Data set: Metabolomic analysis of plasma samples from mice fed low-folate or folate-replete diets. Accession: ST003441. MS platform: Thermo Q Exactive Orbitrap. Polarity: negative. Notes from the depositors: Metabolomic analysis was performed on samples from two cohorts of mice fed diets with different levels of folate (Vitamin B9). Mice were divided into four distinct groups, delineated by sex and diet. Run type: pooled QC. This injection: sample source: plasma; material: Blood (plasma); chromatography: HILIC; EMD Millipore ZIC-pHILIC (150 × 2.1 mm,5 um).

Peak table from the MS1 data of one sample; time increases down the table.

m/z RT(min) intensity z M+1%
237.125 9.85 2.8e5 - -
301.113 9.85 1.3e5 - -
337.078 9.85 9.0e4 - -
329.125 9.85 8.7e4 - -
189.041 9.85 7.6e4 - -
273.071 9.85 5.5e4 - -
305.120 9.85 4.6e4 - -
364.038 9.85 4.2e4 - -
273.058 9.85 4.1e4 - -
168.014 9.85 3.9e4 - -
289.994 9.85 3.7e4 - -
382.101 9.87 1.9e5 1 22
266.067 9.87 9.1e4 - -
146.040 9.87 8.0e4 - -
488.163 9.87 6.3e4 - -
293.043 9.87 5.0e4 - -
136.992 9.87 4.7e4 - -
205.072 9.87 4.6e4 - -
260.078 9.87 4.5e4 - -
214.035 9.87 4.3e4 - -
170.083 9.87 3.8e4 - -
301.101 9.87 3.6e4 - -
212.835 9.89 2.9e5 - -
397.989 9.89 1.3e5 - -
404.003 9.89 9.8e4 - -
203.057 9.89 5.7e4 - -
483.138 9.89 4.3e4 - -
299.057 9.89 4.0e4 - -
147.043 9.91 4.2e5 1 9
151.057 9.91 3.9e5 - -
343.124 9.91 3.5e5 1 13
168.028 9.91 3.4e5 - -
214.833 9.91 3.4e5 - -
102.056 9.91 2.8e5 - -
107.067 9.91 2.3e5 - -
321.095 9.91 1.5e5 - -
516.205 9.91 1.2e5 - -
191.056 9.91 1.1e5 - -
349.126 9.91 1.1e5 - -
315.082 9.91 1.0e5 - -
320.012 9.91 7.9e4 - -
326.026 9.91 7.4e4 - -
129.033 9.91 7.4e4 - -
343.078 9.91 6.7e4 - -
133.046 9.91 6.5e4 - -
186.026 9.91 6.4e4 - -
327.156 9.91 5.9e4 - -
356.040 9.91 5.6e4 - -
151.063 9.91 5.5e4 - -
343.066 9.91 5.1e4 - -
327.109 9.91 5.1e4 - -
192.040 9.91 4.5e4 - -
494.176 9.91 4.0e4 - -
365.094 9.91 3.7e4 - -
349.138 9.93 2.6e5 - -
385.177 9.93 1.9e5 1 21
343.112 9.93 1.5e5 - -
299.104 9.93 1.2e5 - -
208.021 9.93 5.1e4 - -
321.142 9.93 4.8e4 - -
307.080 9.93 4.6e4 - -
244.059 9.93 4.5e4 - -
185.155 9.93 4.1e4 - -
184.002 9.93 3.7e4 - -
348.054 9.95 3.9e5 1 11
365.106 9.95 1.5e5 - -
177.041 9.95 1.5e5 - -
321.085 9.95 1.3e5 - -
157.062 9.95 1.1e5 - -
371.120 9.95 1.1e5 - -
175.086 9.95 1.0e5 - -
354.153 9.95 9.1e4 - -
568.247 9.95 7.2e4 - -
408.021 9.95 5.6e4 - -
269.076 9.95 5.0e4 - -
540.188 9.95 4.9e4 - -
132.030 9.97 3.6e5 - -
426.032 9.97 9.8e4 - -
132.080 9.97 9.5e4 - -
212.045 9.97 8.5e4 - -
546.249 9.97 7.9e4 - -
197.042 9.97 6.5e4 - -
387.141 9.97 4.7e4 - -
203.068 9.97 3.9e4 - -
252.037 9.97 3.8e4 - -
131.123 9.97 3.8e4 - -
306.077 9.99 2.9e5 - -
236.063 9.99 1.7e5 - -
216.831 9.99 1.3e5 - -
393.149 9.99 8.6e4 - -
185.057 9.99 8.6e4 - -
371.154 9.99 8.3e4 - -
182.059 9.99 4.9e4 - -
309.081 9.99 4.6e4 - -
305.087 9.99 4.5e4 - -
393.136 9.99 4.5e4 - -
207.051 9.99 4.4e4 - -
130.051 10.01 3.8e5 1 8
283.105 10.01 2.8e5 - -
300.049 10.01 2.5e5 - -
